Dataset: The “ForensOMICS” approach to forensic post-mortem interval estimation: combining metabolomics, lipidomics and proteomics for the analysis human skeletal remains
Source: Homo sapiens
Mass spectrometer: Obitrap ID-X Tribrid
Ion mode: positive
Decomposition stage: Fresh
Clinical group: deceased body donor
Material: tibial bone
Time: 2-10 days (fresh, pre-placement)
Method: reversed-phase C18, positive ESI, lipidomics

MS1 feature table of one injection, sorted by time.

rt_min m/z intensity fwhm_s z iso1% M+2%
12.65 898.7871 5.8e6 2 1 68 -
12.65 846.7568 4.9e6 2 1 53 -
12.65 860.7720 2.6e6 2 1 52 -
12.65 924.8031 2.6e6 3 1 66 -
12.65 810.7565 2.3e6 5 1 49 17
12.65 980.8655 2.3e6 10 1 70 25
12.66 862.7877 1.1e8 5 1 61 27
12.66 888.8032 7.6e7 6 1 62 -
12.66 836.7719 4.2e7 4 1 59 20
12.66 916.8337 1.9e7 7 1 64 22
12.66 867.7428 5.7e6 5 1 54 21
12.66 893.7583 3.2e6 9 1 64 24
12.66 792.0636 2.3e6 10 2 51 -
12.69 914.8185 7.1e6 7 1 68 -
12.70 942.8496 2.0e6 10 1 65 -
12.77 874.7876 2.6e7 2 1 59 -
12.77 900.8030 1.7e7 2 1 63 -
12.77 848.7718 1.2e7 2 1 60 -
12.77 822.7564 3.0e6 2 1 58 -
12.77 872.7720 2.3e6 2 1 57 -
12.79 955.8531 4.0e6 4 1 34 -
12.80 926.8185 1.6e7 5 1 67 -
12.87 874.7872 3.3e7 2 1 70 -
12.87 900.8024 2.1e7 2 1 68 -
12.87 733.5197 3.2e6 2 2 69 -
12.87 814.0756 2.3e6 3 - - -
12.87 755.5319 2.2e6 6 - - -
12.87 862.7860 1.9e6 2 - - -
12.88 933.8602 2.0e6 12 1 26 -
12.89 902.8178 4.9e8 8 1 63 28
12.89 603.5364 3.2e6 6 1 37 -
12.90 876.8025 6.5e8 7 1 61 21
12.90 851.7901 8.4e7 6 1 31 -
12.90 577.5206 2.9e6 6 1 42 -
12.92 850.7868 1.4e8 6 - - -
12.92 824.7711 3.9e6 5 1 42 14
12.92 902.7118 2.6e6 8 - - -
12.93 928.8331 1.5e7 8 1 67 -
12.96 930.8484 3.4e7 12 1 64 22
12.96 881.7575 6.3e6 12 - - -
12.98 874.7874 2.4e6 4 1 76 -
12.99 907.7730 5.6e6 13 1 70 -
12.99 882.7611 3.5e6 12 - - -
13.06 865.8062 9.5e6 11 1 32 9
13.06 858.7924 3.1e6 5 1 65 -
13.11 874.7874 1.2e7 2 1 65 -
13.11 900.8027 7.4e6 2 1 66 -
13.11 848.7716 5.8e6 2 1 59 -
13.11 954.8501 2.0e6 6 1 69 -
13.12 890.8187 3.2e7 10 1 64 -
13.12 918.8484 1.1e7 10 1 62 20
13.12 916.8341 9.1e6 7 1 69 -
13.12 944.8653 2.9e6 7 1 75 -
13.12 895.7738 2.4e6 9 1 65 20
13.13 864.8029 1.5e7 10 - - -
13.14 876.8015 4.4e7 2 1 59 19
13.14 902.8172 3.9e7 2 1 60 28
13.14 874.7870 3.8e7 2 1 58 -
13.14 900.8025 2.4e7 2 1 65 -
13.14 848.7713 1.7e7 2 1 61 -
13.14 850.7849 1.1e7 2 1 52 18
13.14 872.7713 3.2e6 2 1 52 -
13.14 862.7866 2.4e6 4 1 53 -
13.14 898.7861 2.1e6 2 - - -
13.14 888.8025 2.1e6 5 1 77 -
13.17 808.7766 2.4e6 7 1 61 27
13.18 834.7923 3.6e6 9 - - -
13.18 886.8231 1.9e6 8 - - -
13.21 860.8076 3.9e6 8 1 65 -
13.21 835.7957 2.1e6 9 - - -
13.22 862.8209 2.3e6 7 1 53 -
13.22 888.8375 2.1e6 6 1 65 -
13.26 876.8021 1.9e7 2 1 59 -
13.26 902.8180 1.7e7 2 1 61 -
13.26 874.7876 1.3e7 2 1 62 -
13.26 900.8031 7.9e6 2 1 64 -
13.26 848.7717 5.9e6 2 1 61 -
13.26 850.7857 4.6e6 2 1 52 -
13.26 928.8339 2.2e6 3 - - -
13.31 876.8021 5.9e7 1 1 59 -
13.31 902.8181 5.3e7 1 1 59 -
13.31 874.7876 3.4e7 1 1 60 -
13.31 900.8031 2.0e7 1 1 67 -
13.31 848.7716 1.5e7 1 1 60 -
13.31 850.7859 1.4e7 1 1 58 21
13.31 928.8336 4.2e6 2 1 71 -
13.31 822.7563 4.1e6 3 1 53 21
13.32 930.8497 4.2e7 5 1 68 -
13.32 958.8809 1.1e7 5 1 69 23
13.32 935.8051 2.3e6 4 1 66 17
13.35 904.8342 2.2e8 6 1 63 26
13.35 932.8636 4.7e7 6 1 59 20
13.35 909.7892 8.8e6 7 1 61 19
13.35 946.8798 2.0e6 7 1 66 17
13.36 878.8185 7.4e7 6 1 60 21
13.38 876.8018 4.7e7 2 1 57 -
13.38 902.8175 3.8e7 2 1 61 -
13.38 874.7872 2.9e7 2 1 60 -
13.38 900.8029 1.7e7 2 1 64 -
13.38 848.7712 1.3e7 2 1 60 -
13.38 850.7851 1.1e7 3 1 57 23
13.38 822.7556 3.6e6 4 - - -
13.38 928.8331 2.6e6 4 1 85 -
13.40 883.7739 3.2e6 7 1 51 18
13.41 876.8025 1.7e7 2 1 59 -
13.41 902.8186 1.4e7 2 1 62 -
13.41 874.7880 1.2e7 1 1 59 -
13.41 900.8036 7.5e6 1 1 61 -
13.41 848.7718 5.8e6 1 1 51 -
13.50 892.8342 2.6e6 10 - - -
13.50 860.8078 2.6e6 6 1 66 -
13.57 876.8020 4.1e7 2 1 56 20
13.57 902.8178 3.4e7 2 1 62 -
13.57 874.7875 2.8e7 2 1 62 -
13.57 900.8030 1.6e7 2 1 65 -
13.57 848.7715 1.3e7 2 1 58 -
13.57 850.7854 9.7e6 2 1 52 15
13.57 822.7560 3.7e6 2 1 48 22
13.57 931.8526 3.0e6 2 - - -
13.57 928.8333 2.9e6 2 1 64 -
13.60 918.8496 2.6e6 6 1 66 -
13.61 888.8390 3.7e6 8 1 58 -
13.64 862.8235 7.8e6 6 1 65 -
13.64 890.8534 3.7e6 7 1 60 -
13.65 836.8080 5.2e6 6 1 61 -
13.80 958.8814 2.1e6 6 1 70 -
13.81 932.8655 7.1e6 6 1 69 -
13.81 960.8957 3.2e6 6 1 56 -
13.84 934.8787 5.8e6 6 1 53 17
13.85 906.8498 1.2e7 5 1 65 22
13.95 876.8019 5.8e6 2 1 57 25
13.95 902.8179 5.7e6 2 1 60 -
13.95 874.7875 3.9e6 2 1 63 -
13.95 900.8030 2.6e6 2 1 57 -
14.01 876.8020 1.2e7 2 1 54 23
14.01 902.8180 1.1e7 2 1 63 -
14.01 874.7873 8.3e6 2 1 61 -
14.01 900.8029 5.1e6 2 1 67 -
14.01 848.7715 3.9e6 2 1 59 -
14.01 850.7853 2.8e6 2 1 55 18
14.01 930.8487 2.2e6 2 1 65 -
14.11 890.8549 2.5e6 5 1 65 -
14.13 876.8011 3.5e7 1 1 59 21
14.13 902.8170 3.2e7 1 1 59 -
14.13 874.7865 2.4e7 1 1 63 -
14.13 900.8020 1.5e7 1 1 60 -
14.13 848.7709 1.1e7 1 1 58 -
14.13 850.7846 8.1e6 1 1 52 17
14.13 930.8480 4.1e6 2 1 59 26
14.13 822.7555 2.8e6 3 1 56 15
14.13 928.8326 2.8e6 1 1 68 -
14.13 864.8393 2.7e6 6 - - -
14.20 792.0634 2.9e6 4 2 52 -
14.20 770.5519 1.9e6 3 1 8 -
14.20 777.5455 1.9e6 4 - - -
14.21 930.8483 4.7e6 3 1 67 -
14.22 876.8020 4.9e7 3 1 54 21
14.22 902.8177 4.3e7 3 1 57 -
14.22 874.7875 3.3e7 3 1 59 -
14.22 900.8029 2.1e7 3 1 59 -
14.22 848.7718 1.4e7 3 1 59 -
14.22 850.7856 1.1e7 3 1 55 16
14.22 822.7565 3.7e6 3 1 55 18
14.22 928.8333 3.3e6 3 1 78 -
14.22 881.7574 2.3e6 3 1 49 -
14.22 907.7724 1.9e6 3 1 57 -
14.41 874.7867 7.3e6 2 1 62 -
14.41 900.8025 5.0e6 2 1 60 -
14.41 848.7710 3.6e6 2 1 54 -
14.41 876.8015 1.2e7 2 1 58 25
14.41 902.8174 1.1e7 2 1 62 -
14.41 850.7853 3.0e6 2 1 49 13
14.41 930.8485 2.5e6 2 1 54 -
14.57 876.8028 5.9e7 2 1 57 23
14.57 902.8185 4.8e7 2 1 60 -
14.57 874.7885 3.6e7 2 1 61 -
14.57 900.8038 2.2e7 2 1 66 -
14.57 848.7726 1.6e7 2 1 56 -
14.57 850.7866 1.4e7 2 1 51 15
14.57 930.8495 4.7e6 2 1 66 -
14.57 822.7568 4.4e6 2 1 56 25
14.57 928.8342 3.1e6 2 1 71 -
14.57 872.7723 2.2e6 3 1 58 -
14.75 876.8023 1.3e8 2 1 56 22
14.75 902.8179 1.0e8 2 1 60 -
14.75 874.7880 7.9e7 2 1 61 -
14.75 900.8033 4.9e7 2 1 63 -
14.75 848.7720 3.5e7 2 1 59 -
14.75 850.7860 3.0e7 2 1 51 16
14.75 570.4593 1.1e7 2 1 27 7
14.75 526.4331 1.1e7 2 1 33 4
14.75 482.4072 1.0e7 2 1 25 5
14.75 822.7566 9.2e6 2 1 50 21
14.75 614.4856 9.1e6 2 1 36 8
14.75 658.5122 8.4e6 2 1 33 8
14.75 703.5096 7.5e6 2 - - -
14.75 512.4175 6.9e6 2 1 32 6
14.75 726.0247 6.6e6 2 1 14 -
14.75 438.3808 6.5e6 2 1 22 -
14.75 556.4435 6.4e6 2 1 33 5
14.75 930.8482 6.2e6 2 1 65 -
14.75 702.5385 5.8e6 2 1 38 9
14.75 468.3913 5.6e6 2 1 24 6
14.75 872.7724 5.5e6 2 1 66 -
14.75 600.4700 5.2e6 2 1 38 7
14.75 928.8331 5.0e6 2 1 67 -
14.75 770.0507 4.7e6 2 - - -
14.75 792.0639 4.5e6 2 1 17 -
14.75 898.7880 4.5e6 2 1 54 -
14.75 746.5649 4.4e6 2 1 32 7
14.75 644.4964 4.3e6 2 1 42 9
14.75 813.5754 4.3e6 2 2 82 -
14.75 881.7576 4.0e6 4 - - -
14.75 424.3653 3.8e6 2 1 27 -
14.75 688.5226 3.7e6 2 1 37 7
14.75 890.8177 3.6e6 3 - - -
14.75 755.5333 3.6e6 2 2 74 -
14.75 835.5881 3.3e6 2 2 91 -
14.75 926.8179 3.2e6 3 1 74 -
14.75 790.5908 3.2e6 2 1 29 -
14.75 907.7733 3.1e6 4 - - -
14.75 846.7566 3.0e6 2 1 75 -
14.75 496.4228 3.0e6 2 1 30 -
14.75 734.0221 2.9e6 2 - - -
14.75 857.6011 2.8e6 2 2 83 -
14.75 777.5462 2.7e6 2 2 95 -
14.75 377.3281 2.6e6 2 1 16 -
14.75 540.4488 2.6e6 2 1 36 -
14.75 584.4749 2.5e6 2 1 34 -
14.75 834.6170 2.3e6 2 1 20 -
14.75 992.7479 2.3e6 2 1 56 17
14.75 948.7221 2.3e6 2 1 40 -
14.75 1080.8003 2.3e6 2 1 59 22
14.75 628.5013 2.2e6 2 1 26 -
14.75 879.7426 2.2e6 4 - - -
14.75 452.3966 2.2e6 2 1 35 -
14.75 799.5597 2.2e6 2 2 94 -
14.75 1168.8531 2.2e6 2 1 74 26
14.75 732.5490 2.1e6 2 1 33 -
14.75 1124.8270 2.1e6 2 1 66 21
14.75 1036.7740 2.1e6 2 1 82 19
14.75 904.6950 2.0e6 2 1 47 15
14.75 792.5654 1.9e6 2 - - -
14.75 901.6275 1.9e6 2 2 72 -
14.79 876.8022 2.4e7 2 1 58 24
14.79 902.8180 2.0e7 2 1 62 -
14.79 874.7877 1.3e7 2 1 62 -
14.79 900.8031 8.4e6 2 1 66 -
14.79 848.7717 6.0e6 2 1 58 -
14.79 850.7858 5.3e6 2 1 53 -
14.79 930.8491 2.9e6 2 1 63 -
14.89 822.7562 2.0e6 2 1 68 -
14.94 876.8019 4.1e7 2 1 56 23
14.94 902.8177 3.4e7 2 1 62 -
14.94 874.7873 2.4e7 2 1 66 -
14.94 900.8029 1.6e7 2 1 66 -
14.94 848.7714 1.0e7 2 1 58 -
14.94 850.7855 9.6e6 2 1 51 17
14.94 930.8490 4.8e6 2 1 75 -
14.94 822.7557 3.2e6 3 - - -
14.94 928.8329 2.8e6 2 1 71 -
